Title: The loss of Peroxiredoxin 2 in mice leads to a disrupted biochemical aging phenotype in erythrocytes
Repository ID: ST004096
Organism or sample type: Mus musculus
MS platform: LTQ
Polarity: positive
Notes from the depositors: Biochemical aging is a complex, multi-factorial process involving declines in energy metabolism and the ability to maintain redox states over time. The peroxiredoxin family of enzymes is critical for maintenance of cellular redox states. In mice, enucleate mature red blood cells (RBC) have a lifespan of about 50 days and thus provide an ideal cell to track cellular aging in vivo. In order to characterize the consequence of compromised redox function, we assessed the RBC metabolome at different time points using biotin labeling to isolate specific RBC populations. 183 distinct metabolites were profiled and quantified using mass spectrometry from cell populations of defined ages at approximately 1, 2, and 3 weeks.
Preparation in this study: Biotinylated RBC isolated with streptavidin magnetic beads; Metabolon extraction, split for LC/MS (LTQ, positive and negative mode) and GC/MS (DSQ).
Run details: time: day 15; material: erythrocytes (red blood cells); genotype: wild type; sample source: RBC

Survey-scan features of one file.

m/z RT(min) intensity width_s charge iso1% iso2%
801.4 5.90 7.9e4 3 1 76 -
797.6 5.91 9.7e5 2 1 53 17
766.3 5.91 5.0e5 5 1 48 13
407.4 5.91 4.0e5 2 - - -
387.9 5.92 1.2e5 2 - - -
758.5 5.93 2.0e6 5 1 46 14
384.2 5.97 9.3e4 2 - - -
338.4 5.98 9.2e4 2 1 36 -
455.0 5.98 3.1e5 5 1 19 -
800.7 5.98 1.1e5 2 - - -
417.3 5.99 8.2e5 4 1 30 -
827.7 5.99 1.5e5 4 - - -
701.5 5.99 1.3e5 3 1 21 6
810.2 6.00 2.2e6 3 - - -
495.7 6.00 1.2e5 4 - - -
716.3 6.00 9.0e4 5 - - -
762.6 6.00 8.7e4 4 1 57 -
805.3 6.00 4.7e7 4 - - -
395.1 6.00 3.2e7 3 1 21 4
806.9 6.00 1.5e7 2 - - -
411.6 6.00 3.8e6 5 1 16 3
802.7 6.00 8.7e5 2 - - -
811.0 6.01 1.0e7 3 1 49 25
454.0 6.01 9.8e5 5 - - -
409.8 6.01 8.5e5 3 - - -
808.7 6.01 6.5e5 3 - - -
826.8 6.01 2.7e5 3 - - -
826.2 6.01 2.4e5 4 - - -
836.1 6.01 8.9e4 6 1 57 -
784.5 6.02 9.0e5 3 1 70 -
801.7 6.02 3.1e5 4 - - -
748.3 6.02 2.6e5 2 1 48 18
792.5 6.02 1.3e5 2 - - -
761.6 6.02 8.5e4 2 - - -
408.9 6.02 3.6e5 3 - - -
742.3 6.02 3.1e5 5 1 65 19
801.1 6.02 1.7e5 5 - - -
407.8 6.02 1.5e5 4 - - -
453.3 6.03 2.6e5 5 - - -
426.1 6.03 9.2e4 6 - - -
828.3 6.03 8.6e4 6 - - -
359.3 6.04 1.4e5 16 1 35 -
512.2 6.04 1.1e5 2 - - -
161.0 6.05 1.1e5 9 - - -
800.7 6.05 8.3e4 3 - - -
829.4 6.06 1.3e5 5 - - -
394.5 6.07 5.0e5 3 - - -
804.7 6.09 1.3e5 3 - - -
819.3 6.09 9.6e4 4 1 59 -
409.0 6.10 7.0e5 2 - - -
819.5 6.10 9.9e4 2 - - -
204.0 6.11 8.5e4 1 - - -
200.2 6.11 7.8e4 9 - - -
204.7 6.11 3.3e5 14 - - -
788.5 6.13 5.5e5 7 1 45 14
174.9 6.14 3.5e5 14 - - -
172.9 6.15 6.0e5 14 - - -
206.7 6.15 1.7e5 13 - - -
208.0 6.15 9.2e4 13 - - -
177.0 6.15 2.4e5 13 - - -
484.0 6.16 2.0e5 2 1 35 -
411.1 6.16 2.0e5 6 - - -
206.0 6.16 7.9e4 15 - - -
208.7 6.18 1.6e5 13 - - -
307.0 6.19 8.7e4 11 - - -
148.9 6.19 4.5e5 10 - - -
167.0 6.19 1.4e5 18 - - -
401.4 6.20 1.8e5 3 1 27 -
784.5 6.20 1.6e5 5 - - -
412.4 6.20 9.5e4 3 - - -
302.6 6.20 8.7e4 11 - - -
180.8 6.21 9.0e5 10 - - -
198.8 6.21 2.9e5 18 - - -
200.9 6.21 1.3e5 17 - - -
338.3 6.21 9.1e4 3 1 23 -
411.7 6.22 1.9e5 12 - - -
666.2 6.22 8.3e4 2 1 52 20
194.8 6.22 2.1e5 11 - - -
829.4 6.22 1.3e5 6 - - -
811.4 6.23 2.2e5 6 1 40 -
423.1 6.23 4.1e5 4 1 34 16
391.1 6.23 2.1e5 15 1 26 -
833.5 6.23 9.8e4 4 1 74 -
422.3 6.23 8.0e4 4 - - -
852.2 6.24 1.3e5 5 - - -
433.3 6.24 8.2e4 7 - - -
155.1 6.24 7.7e4 11 - - -
419.0 6.25 1.9e6 4 1 25 6
854.6 6.25 2.4e5 3 - - -
857.7 6.25 1.1e5 3 1 83 -
441.3 6.25 9.9e4 4 1 42 -
856.0 6.25 7.8e4 3 - - -
853.0 6.25 5.5e5 3 1 72 -
435.4 6.25 4.2e5 2 - - -
434.3 6.25 2.4e5 3 - - -
174.2 6.25 9.1e4 16 - - -
436.0 6.26 2.0e5 5 1 41 16
180.1 6.26 2.0e5 11 - - -
764.3 6.26 1.6e5 3 1 49 -
186.9 6.26 9.9e4 12 - - -
